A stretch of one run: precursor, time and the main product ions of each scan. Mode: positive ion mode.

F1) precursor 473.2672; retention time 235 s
M/Z | abundance
----- | -----
223.1310 | 7
239.1885 | 9
277.1779 | 12
295.2167 | 16
301.1750 | 6
315.3554 | 10
325.1078 | 7
333.3530 | 6
345.1940 | 11
346.3118 | 8
355.2950 | 11
357.2037 | 21
361.2371 | 7
365.3419 | 12
372.2813 | 12
405.1245 | 17
408.7768 | 6
413.0107 | 8
414.1485 | 15
415.2818 | 88
419.2050 | 11
427.2423 | 11
437.8569 | 15
438.7938 | 6
444.4432 | 19
455.2940 | 100
456.4261 | 73
460.9569 | 6

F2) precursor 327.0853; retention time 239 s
M/Z | abundance
----- | -----
93.9071 | 1
98.9849 | 6
107.0509 | 1
116.0712 | 58
122.9261 | 1
140.9828 | 1
144.8990 | 1
149.0600 | 1
171.2195 | 1
185.0973 | 2
194.0103 | 100
238.0357 | 3
239.1637 | 1
253.8549 | 1
282.2447 | 2
305.0090 | 1
323.9958 | 2

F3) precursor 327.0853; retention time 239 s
M/Z | abundance
----- | -----
95.0221 | 2
97.1322 | 2
99.0967 | 2
116.1210 | 100
123.1330 | 2
133.1312 | 5
147.1740 | 2
169.0519 | 2
175.0258 | 4
176.1371 | 2
177.1710 | 3
193.9988 | 59
208.2527 | 2
214.1379 | 2
225.0731 | 2
229.2193 | 3
235.2683 | 6
245.0457 | 2
251.0678 | 28
253.2863 | 2
263.2736 | 1
267.2813 | 2
272.1746 | 1
281.2006 | 3
282.3044 | 9
294.3049 | 3
299.2614 | 2
309.2839 | 10

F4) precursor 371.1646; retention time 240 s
M/Z | abundance
----- | -----
89.0944 | 8
111.1430 | 15
115.1353 | 7
129.1085 | 64
147.1415 | 37
221.0692 | 14
223.1213 | 8
241.2910 | 10
242.3002 | 7
254.2736 | 6
259.3019 | 78
279.0300 | 10
282.3511 | 21
299.3076 | 9
303.0135 | 9
310.3311 | 100
311.3817 | 39
312.6702 | 8
313.3636 | 8
315.3247 | 8
325.3676 | 7
328.2549 | 5
346.3226 | 15
348.6616 | 5
352.4210 | 22
353.3506 | 51
355.1664 | 22
362.3681 | 9

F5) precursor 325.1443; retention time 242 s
M/Z | abundance
----- | -----
83.0135 | 3
88.9912 | 2
94.9149 | 2
135.1244 | 16
143.0078 | 63
149.0753 | 4
151.0928 | 5
165.0420 | 5
169.0320 | 4
180.1417 | 6
181.0959 | 1
193.0996 | 4
210.2384 | 3
210.9846 | 12
243.1565 | 8
244.1586 | 3
251.2060 | 3
253.3123 | 4
264.2159 | 27
279.2639 | 22
280.1251 | 21
281.2478 | 9
282.9484 | 3
289.2511 | 4
293.2102 | 15
307.2405 | 100
308.1947 | 44

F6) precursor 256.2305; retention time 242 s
M/Z | abundance
----- | -----
91.0175 | 3
98.9756 | 4
121.9277 | 4
121.9352 | 3
133.8298 | 6
156.1384 | 4
179.8273 | 4
192.1042 | 3
194.0104 | 10
223.8094 | 3
238.2178 | 20
243.7225 | 3
256.2290 | 100

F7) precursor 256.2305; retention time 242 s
M/Z | abundance
----- | -----
128.1061 | 2
151.1613 | 7
156.1390 | 39
197.0948 | 6
221.2122 | 3
238.2319 | 100
239.2303 | 54

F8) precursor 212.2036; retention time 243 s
M/Z | abundance
----- | -----
86.0868 | 100
136.0725 | 23
141.0867 | 7
150.0832 | 13
152.1239 | 37
154.1769 | 24
194.0599 | 68
195.1670 | 83
196.1090 | 12

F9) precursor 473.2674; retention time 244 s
M/Z | abundance
----- | -----
111.0701 | 14
184.1217 | 29
252.8541 | 26
271.2426 | 17
318.2547 | 44
325.1524 | 23
330.2762 | 43
343.3656 | 13
356.4052 | 20
357.2853 | 17
358.1346 | 14
368.2632 | 17
371.3997 | 21
379.0898 | 36
380.3658 | 18
383.4317 | 18
386.2185 | 78
389.1966 | 19
399.4263 | 22
413.3056 | 15
415.1229 | 98
415.7247 | 15
429.0645 | 21
437.3924 | 13
441.4163 | 31
446.9930 | 19
455.4019 | 100
456.4152 | 28

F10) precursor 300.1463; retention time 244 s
M/Z | abundance
----- | -----
109.1299 | 1
160.0145 | 1
170.9453 | 1
177.0948 | 2
226.1802 | 2
237.0965 | 3
238.1897 | 100
239.2805 | 28
254.2118 | 14
255.1846 | 5
268.2471 | 6
269.3282 | 2
280.2650 | 1
281.2588 | 16
282.2827 | 33
283.3234 | 10
283.9561 | 2

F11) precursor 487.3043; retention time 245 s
M/Z | abundance
----- | -----
102.0727 | 14
236.1625 | 10
241.2404 | 17
275.0002 | 10
285.2078 | 9
339.3523 | 10
342.3929 | 11
343.0917 | 14
352.3973 | 12
354.3241 | 10
359.2117 | 33
361.3778 | 16
371.1517 | 34
375.2362 | 13
385.3319 | 31
393.3927 | 12
405.0677 | 16
411.2317 | 62
415.3700 | 10
427.3600 | 31
428.7211 | 69
429.3533 | 100
440.4378 | 15
442.9573 | 35
451.3371 | 26
455.3127 | 20
470.2731 | 22
478.4169 | 19

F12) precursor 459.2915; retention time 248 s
M/Z | abundance
----- | -----
239.0906 | 12
240.9464 | 6
262.9442 | 1
265.1562 | 1
275.0203 | 1
295.1514 | 71
299.1237 | 1
316.0961 | 2
325.1992 | 2
330.2474 | 2
339.3302 | 3
353.9567 | 2
369.3021 | 1
371.0698 | 1
384.3289 | 2
387.2869 | 5
388.3569 | 1
399.1073 | 9
399.8528 | 5
401.1144 | 100
403.2560 | 1
427.2411 | 2
441.3926 | 10
442.3288 | 44
453.0546 | 3

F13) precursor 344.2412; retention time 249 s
M/Z | abundance
----- | -----
118.0367 | 2
200.1791 | 2
210.2144 | 3
212.1925 | 1
216.2264 | 2
240.2869 | 3
241.2565 | 2
254.1570 | 1
262.1512 | 2
265.2346 | 6
270.3041 | 2
274.0644 | 2
282.2050 | 42
283.2447 | 100
284.3497 | 3
285.2237 | 1
286.2451 | 1
297.9460 | 2
303.1768 | 1
309.2527 | 2
325.3689 | 11
326.2817 | 23
327.2086 | 9

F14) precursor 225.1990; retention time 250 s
M/Z | abundance
----- | -----
81.0602 | 11
85.0311 | 8
122.9989 | 6
125.0357 | 41
126.1341 | 7
134.0857 | 10
140.1035 | 16
143.0950 | 39
145.0746 | 41
149.1629 | 13
165.0270 | 4
179.1550 | 20
207.1834 | 100

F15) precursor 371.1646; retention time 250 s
M/Z | abundance
----- | -----
89.0737 | 5
111.1507 | 9
129.0585 | 53
130.1227 | 4
131.0664 | 12
147.1356 | 23
153.1597 | 5
176.9878 | 7
209.0168 | 5
217.2451 | 5
220.2755 | 5
241.2532 | 61
257.1379 | 14
259.3161 | 100
263.0735 | 5
265.1822 | 22
268.3099 | 33
271.2512 | 5
283.1949 | 18
310.3575 | 94
311.3853 | 36
312.2801 | 21
314.6622 | 7
341.4025 | 11
353.4202 | 60
354.4143 | 4
355.1930 | 26
362.4209 | 13

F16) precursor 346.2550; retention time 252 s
M/Z | abundance
----- | -----
95.0954 | 3
102.0125 | 4
118.1002 | 4
119.1361 | 6
120.1087 | 6
134.9891 | 7
137.0049 | 3
179.0971 | 2
200.1388 | 83
204.1395 | 2
227.1764 | 1
246.2051 | 2
256.3118 | 5
258.2153 | 2
260.1672 | 3
271.3382 | 2
272.2055 | 2
279.1739 | 1
283.0550 | 5
284.2880 | 62
285.3110 | 100
286.3568 | 4
288.1302 | 2
305.2737 | 6
311.1985 | 19
323.1510 | 2
328.3021 | 59
329.6738 | 5

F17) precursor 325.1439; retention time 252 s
M/Z | abundance
----- | -----
88.0723 | 6
117.1531 | 1
132.8329 | 2
142.9563 | 100
149.1378 | 5
155.1547 | 9
163.0091 | 1
165.0115 | 5
167.0942 | 14
173.1508 | 20
177.1683 | 13
179.1405 | 7
191.0842 | 11
197.9972 | 12
199.2404 | 1
207.2407 | 3
210.9633 | 2
212.2143 | 4
226.0414 | 7
238.2787 | 11
250.2341 | 3
251.2596 | 3
261.1655 | 1
265.2469 | 7
269.1095 | 2
272.0947 | 9
307.3188 | 99
308.2546 | 21

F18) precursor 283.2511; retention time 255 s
M/Z | abundance
----- | -----
69.9858 | 2
71.0730 | 2
89.0909 | 8
115.1044 | 6
116.1213 | 76
125.0764 | 1
133.1222 | 41
147.0449 | 2
151.1364 | 8
155.1084 | 8
159.1172 | 3
177.1489 | 11
194.1168 | 11
212.2584 | 4
219.1705 | 12
225.1767 | 4
236.1366 | 11
239.2549 | 2
240.1524 | 14
243.1368 | 3
247.1455 | 28
251.0537 | 7
255.1545 | 1
265.2609 | 100

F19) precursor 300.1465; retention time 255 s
M/Z | abundance
----- | -----
92.0734 | 1
136.9607 | 1
192.7892 | 1
238.2176 | 4
239.2218 | 6
300.1461 | 100

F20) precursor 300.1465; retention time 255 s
M/Z | abundance
----- | -----
94.0054 | 6
99.0444 | 8
139.1317 | 9
157.1493 | 28
162.1024 | 35
187.1259 | 6
193.1848 | 9
202.2528 | 53
217.0675 | 30
218.0939 | 100
222.2416 | 14
240.2426 | 18
254.2842 | 22
255.1748 | 31
264.3186 | 64
265.2883 | 10
268.2986 | 62
269.2794 | 19
280.3111 | 44
281.2320 | 80
283.2875 | 84

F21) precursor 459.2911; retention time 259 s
M/Z | abundance
----- | -----
122.9890 | 1
133.0668 | 3
156.9096 | 3
199.0911 | 2
240.9194 | 5
268.9858 | 2
279.3350 | 1
295.2088 | 37
297.1934 | 1
305.2971 | 2
311.2825 | 3
327.1838 | 2
339.2390 | 2
342.2502 | 2
361.3654 | 2
372.3611 | 4
375.3647 | 3
387.3274 | 4
401.1154 | 60
401.7405 | 2
403.2788 | 6
428.9247 | 2
430.2832 | 2
431.3634 | 1
439.8484 | 2
441.3587 | 22
442.2548 | 100
450.2573 | 1

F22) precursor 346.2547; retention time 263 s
M/Z | abundance
----- | -----
114.9823 | 1
118.0997 | 18
119.1402 | 1
135.1206 | 2
143.8956 | 2
165.1792 | 1
200.1017 | 100
201.1765 | 20
212.1353 | 2
229.1013 | 2
231.1703 | 2
264.1855 | 100
265.3135 | 17
285.2576 | 9
286.2888 | 6
305.3210 | 1
329.2283 | 17

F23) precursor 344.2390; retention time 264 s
M/Z | abundance
----- | -----
85.0760 | 4
99.1118 | 8
102.1043 | 1
114.0590 | 4
123.8639 | 3
131.1490 | 3
136.0869 | 11
178.1847 | 2
189.2416 | 7
199.9653 | 7
234.1989 | 6
239.2886 | 17
243.0662 | 4
244.0880 | 11
257.1678 | 6
262.3011 | 17
264.2785 | 3
271.2801 | 2
283.3296 | 64
285.2296 | 25
286.1675 | 3
287.1301 | 4
309.2677 | 4
325.0185 | 2
326.3403 | 62
327.2519 | 100

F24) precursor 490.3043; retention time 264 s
M/Z | abundance
----- | -----
139.1758 | 8
180.1906 | 9
190.2152 | 15
200.1133 | 10
227.7573 | 9
236.1015 | 8
278.3409 | 9
281.0076 | 13
303.9504 | 16
331.2650 | 15
333.2625 | 17
371.2246 | 21
389.3690 | 37
403.3239 | 26
405.2438 | 12
408.0797 | 17
409.0265 | 10
428.4392 | 9
430.2705 | 24
431.2850 | 8
432.3437 | 24
444.2264 | 19
446.0229 | 9
449.0881 | 12
455.7844 | 16
458.3101 | 21
462.3514 | 11
472.9778 | 100

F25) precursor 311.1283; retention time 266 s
M/Z | abundance
----- | -----
115.0507 | 1
142.9395 | 51
143.9417 | 1
149.0607 | 73
210.0918 | 1
225.0297 | 1
250.2198 | 1
289.1419 | 1
292.3094 | 1
293.1573 | 1
311.1283 | 100

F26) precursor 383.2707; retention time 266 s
M/Z | abundance
----- | -----
117.1568 | 100
185.1698 | 2
197.1188 | 1
221.0895 | 2
241.1672 | 1
251.2328 | 1
277.2191 | 3
278.1108 | 1
296.8431 | 4
301.2542 | 1
309.3332 | 3
315.2142 | 2
320.3318 | 1
321.3380 | 4
322.3950 | 3
325.2645 | 16
326.3359 | 2
341.2199 | 2
347.3087 | 7
365.4303 | 11
366.3063 | 3
367.2824 | 2

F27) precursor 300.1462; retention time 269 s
M/Z | abundance
----- | -----
92.9974 | 1
100.0093 | 1
127.1461 | 1
184.9859 | 1
223.1130 | 2
223.1858 | 1
234.8097 | 1
238.2178 | 4
239.2214 | 8
254.2002 | 2
260.1620 | 1
268.2657 | 2
300.1462 | 100

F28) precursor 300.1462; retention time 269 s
M/Z | abundance
----- | -----
102.0558 | 1
119.0816 | 2
135.1169 | 2
193.1939 | 3
199.0719 | 2
212.2523 | 2
238.1956 | 100
239.2104 | 23
240.0146 | 1
244.1790 | 1
253.2708 | 6
254.1656 | 11
281.3229 | 2
282.2523 | 15
283.2072 | 11

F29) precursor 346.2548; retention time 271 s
M/Z | abundance
----- | -----
91.0664 | 7
101.9932 | 11
118.1177 | 21
119.1516 | 11
123.1602 | 8
133.1498 | 4
136.1576 | 6
153.1195 | 7
157.1768 | 6
178.0937 | 5
184.0553 | 3
200.2229 | 53
214.2708 | 15
229.1418 | 3
264.1613 | 100
265.3331 | 7
272.2908 | 7
284.3552 | 34
286.2212 | 16
287.1304 | 12
298.3166 | 5
299.0334 | 5
300.1459 | 7
305.1957 | 23
311.0331 | 7
323.1943 | 6
328.2971 | 30
329.2930 | 13

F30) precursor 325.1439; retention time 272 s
M/Z | abundance
----- | -----
141.1137 | 4
142.8986 | 78
150.0825 | 12
192.2141 | 14
197.1957 | 4
209.2434 | 8
233.9814 | 9
237.1137 | 9
238.2617 | 5
243.1857 | 1
250.2657 | 5
261.7828 | 12
267.3361 | 13
279.2262 | 5
293.1932 | 4
294.7602 | 12
297.1722 | 3
307.3249 | 100
308.2209 | 7

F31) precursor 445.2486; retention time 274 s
M/Z | abundance
----- | -----
165.1114 | 7
197.0428 | 9
205.9425 | 9
240.9749 | 10
244.9106 | 7
263.0255 | 13
273.7121 | 6
308.2379 | 7
325.1501 | 41
326.2849 | 7
341.0895 | 10
342.1781 | 7
358.2765 | 11
363.0559 | 28
367.3026 | 8
374.9191 | 8
385.1339 | 25
386.0033 | 12
387.2862 | 65
388.2560 | 7
399.2992 | 6
400.2065 | 8
409.3410 | 8
427.5201 | 36
428.2657 | 29
429.1025 | 100
436.7343 | 27
438.2598 | 7

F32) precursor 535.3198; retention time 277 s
M/Z | abundance
----- | -----
155.1829 | 7
156.0970 | 7
175.2051 | 9
232.9436 | 8
264.2057 | 9
281.2224 | 5
300.0591 | 7
316.8735 | 9
352.9614 | 15
384.0574 | 5
385.2751 | 5
399.1686 | 5
405.0927 | 6
433.7241 | 11
436.1740 | 7
441.4481 | 5
443.9641 | 12
453.2303 | 14
475.1493 | 40
476.1326 | 18
477.2833 | 28
497.2175 | 13
499.3869 | 6
503.1682 | 9
504.5339 | 11
516.7095 | 11
517.4486 | 100
518.4388 | 13

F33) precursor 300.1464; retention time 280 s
M/Z | abundance
----- | -----
133.0661 | 4
151.0759 | 2
175.9977 | 1
211.0109 | 1
238.2179 | 4
239.2221 | 4
239.2492 | 7
265.1182 | 1
268.2635 | 1
289.7226 | 1
300.1463 | 100

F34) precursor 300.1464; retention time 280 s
M/Z | abundance
----- | -----
85.0952 | 1
142.1318 | 1
238.2253 | 100
239.2321 | 65
254.2629 | 2
265.1819 | 1
268.2943 | 1
270.2692 | 2
283.2055 | 22

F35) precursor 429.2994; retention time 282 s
M/Z | abundance
----- | -----
102.0701 | 4
207.1721 | 10
223.1441 | 3
251.0878 | 3
255.1737 | 5
259.1374 | 5
271.2893 | 7
284.7824 | 5
286.0680 | 5
309.1961 | 5
312.2910 | 3
313.0445 | 5
318.9074 | 13
323.3355 | 3
335.1812 | 3
339.9230 | 12
341.0609 | 32
342.4235 | 7
347.1728 | 6
349.2592 | 5
353.0414 | 4
356.3965 | 6
363.3572 | 3
365.2088 | 5
371.1640 | 100
410.5004 | 10
411.3280 | 38
420.3091 | 4

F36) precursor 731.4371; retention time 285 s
M/Z | abundance
----- | -----
163.1048 | 14
184.0660 | 28
271.1520 | 10
315.2639 | 10
325.1243 | 8
397.2458 | 12
415.1725 | 15
418.1731 | 19
445.2300 | 44
460.8679 | 18
471.1428 | 19
473.2787 | 10
475.2023 | 17
489.1575 | 9
543.3864 | 10
550.0140 | 13
594.2589 | 17
649.1696 | 42
650.1921 | 9
671.2564 | 22
672.6116 | 20
673.3182 | 97
686.4017 | 14
687.6074 | 12
701.0803 | 34
710.4686 | 22
713.4153 | 100
714.7522 | 55

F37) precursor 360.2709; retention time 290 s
M/Z | abundance
----- | -----
116.0330 | 4
117.0871 | 15
118.1305 | 44
119.0277 | 2
135.0868 | 4
138.0060 | 6
158.8647 | 3
185.1815 | 13
200.2054 | 100
214.1539 | 44
225.1945 | 5
235.2031 | 7
250.2686 | 7
268.3375 | 6
278.3091 | 62
279.2976 | 11
283.3370 | 8
285.2575 | 4
299.3467 | 2
304.1303 | 4
311.3720 | 10
316.0691 | 5
317.0649 | 4
319.2454 | 59
325.2625 | 7
328.3778 | 11
342.2654 | 31
343.2006 | 14

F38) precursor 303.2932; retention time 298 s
M/Z | abundance
----- | -----
105.0346 | 3
105.0715 | 1
220.9730 | 2
240.2333 | 15
241.2372 | 25
242.2400 | 100
303.2920 | 50

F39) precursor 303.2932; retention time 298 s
M/Z | abundance
----- | -----
240.2560 | 20
241.2403 | 100
242.2165 | 51

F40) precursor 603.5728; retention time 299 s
M/Z | abundance
----- | -----
221.2056 | 3
251.8742 | 2
265.3163 | 3
273.8608 | 2
280.8169 | 3
291.1180 | 2
295.9405 | 2
301.3374 | 7
302.3005 | 12
303.2792 | 6
323.3186 | 3
324.7505 | 3
501.5386 | 9
510.1819 | 100
510.8083 | 16
511.4325 | 2
524.5566 | 4
535.2966 | 2
536.8838 | 4
540.6126 | 2
541.2329 | 13
545.2023 | 3
546.7081 | 88
553.8158 | 2
585.3719 | 5
586.3497 | 2
591.4138 | 5
592.1730 | 2

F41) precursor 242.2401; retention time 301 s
M/Z | abundance
----- | -----
59.0021 | 4
96.0733 | 7
123.0851 | 3
124.0968 | 10
166.1022 | 16
183.1492 | 11
184.1324 | 100
185.1884 | 9
214.2483 | 4
224.2558 | 3

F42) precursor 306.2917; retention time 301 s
M/Z | abundance
----- | -----
125.1246 | 52
142.9493 | 12
169.1708 | 10
181.1255 | 7
194.1221 | 8
207.1650 | 64
220.9695 | 70
242.2374 | 34
243.2895 | 100
244.2277 | 83
245.2759 | 62
261.2807 | 9
262.2507 | 65
289.3268 | 52
297.2928 | 40

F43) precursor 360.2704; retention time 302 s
M/Z | abundance
----- | -----
132.0644 | 6
134.0172 | 16
161.0689 | 3
180.9917 | 4
200.1432 | 27
214.1967 | 9
229.1810 | 10
232.2500 | 2
277.3122 | 4
278.1747 | 8
285.0762 | 4
286.2173 | 1
300.0236 | 2
300.9832 | 5
311.1280 | 100
318.9990 | 41
337.1480 | 6
342.2993 | 54
343.2936 | 11

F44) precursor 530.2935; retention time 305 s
M/Z | abundance
----- | -----
135.0181 | 100
227.1260 | 4
301.3111 | 4
329.2241 | 1
371.2122 | 1
372.1989 | 2
404.3745 | 1
419.2436 | 79
447.9561 | 1
463.4256 | 3
467.7932 | 3
471.0046 | 1
472.4856 | 2
473.2815 | 7
476.3172 | 3
480.5659 | 1
486.5851 | 2
490.5999 | 3
493.8322 | 2
504.1236 | 2
511.5441 | 1
512.5604 | 1
513.4132 | 2
518.5078 | 13
519.1812 | 2
521.9258 | 1

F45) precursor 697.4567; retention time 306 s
M/Z | abundance
----- | -----
227.2482 | 72
333.0481 | 4
339.3187 | 6
355.2503 | 5
359.3225 | 3
371.2209 | 5
395.3322 | 11
465.9155 | 3
471.0270 | 3
479.2354 | 4
491.5455 | 3
497.8504 | 4
515.2791 | 6
525.9979 | 3
539.4147 | 4
544.6115 | 9
569.6959 | 5
598.1437 | 19
600.4441 | 5
615.1094 | 6
617.4977 | 5
634.9218 | 3
635.9390 | 5
637.3577 | 6
655.4095 | 4
662.4966 | 5
680.1992 | 100
680.9925 | 8

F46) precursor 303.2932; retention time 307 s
M/Z | abundance
----- | -----
240.2333 | 15
241.2369 | 28
242.2400 | 100
303.2924 | 45

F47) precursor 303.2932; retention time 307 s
M/Z | abundance
----- | -----
240.2068 | 22
241.2261 | 100
242.2091 | 76

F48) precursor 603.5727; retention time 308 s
M/Z | abundance
----- | -----
221.0927 | 14
265.1966 | 15
273.0873 | 13
273.7212 | 14
299.9660 | 18
301.2948 | 30
302.2935 | 59
323.3064 | 20
324.8042 | 10
335.0011 | 13
353.2242 | 11
361.7545 | 17
363.9260 | 11
373.2723 | 9
386.0549 | 12
487.3307 | 11
495.7106 | 10
501.8927 | 18
510.0988 | 100
510.9268 | 27
530.5534 | 11
537.0467 | 18
552.7960 | 12
553.4725 | 46
557.6178 | 76
585.4336 | 21
586.4194 | 34
588.8817 | 21

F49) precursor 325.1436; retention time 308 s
M/Z | abundance
----- | -----
121.0844 | 3
134.8993 | 5
142.9190 | 77
209.1309 | 3
214.8384 | 1
251.2546 | 3
263.2930 | 100
264.2237 | 35
265.2290 | 4
279.1823 | 3
280.3211 | 3
283.0412 | 3
306.3472 | 7
307.2055 | 17
308.2343 | 1

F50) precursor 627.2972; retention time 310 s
M/Z | abundance
----- | -----
221.0922 | 1
325.1149 | 100
326.1702 | 3
333.3318 | 1
335.9583 | 1
347.4223 | 1
362.1462 | 1
375.3348 | 1
376.8398 | 2
377.9076 | 1
406.2027 | 2
421.1072 | 3
445.1272 | 11
554.6739 | 1
561.1948 | 1
574.2962 | 1
575.9903 | 8
579.0317 | 1
580.1297 | 17
581.1800 | 2
600.1998 | 1

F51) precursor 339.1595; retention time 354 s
M/Z | abundance
----- | -----
81.0609 | 2
102.0862 | 2
115.0565 | 5
123.1606 | 5
135.1815 | 4
142.8759 | 100
149.0601 | 15
151.1034 | 3
157.1622 | 2
175.0984 | 2
229.2718 | 2
229.8733 | 3
240.3017 | 6
241.2384 | 3
251.2685 | 2
268.3030 | 7
273.0325 | 2
277.3129 | 6
278.3282 | 10
279.3358 | 5
281.1589 | 7
282.2770 | 3
291.2592 | 9
320.3459 | 7
321.2677 | 54
322.2521 | 12

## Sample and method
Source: Homo sapiens
Mass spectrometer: LTQ Orbitrap Velos
Treatment: viral protein NSP7 plasmid
Material: cells
Strain: HEK293T
Time: 48 h
Study: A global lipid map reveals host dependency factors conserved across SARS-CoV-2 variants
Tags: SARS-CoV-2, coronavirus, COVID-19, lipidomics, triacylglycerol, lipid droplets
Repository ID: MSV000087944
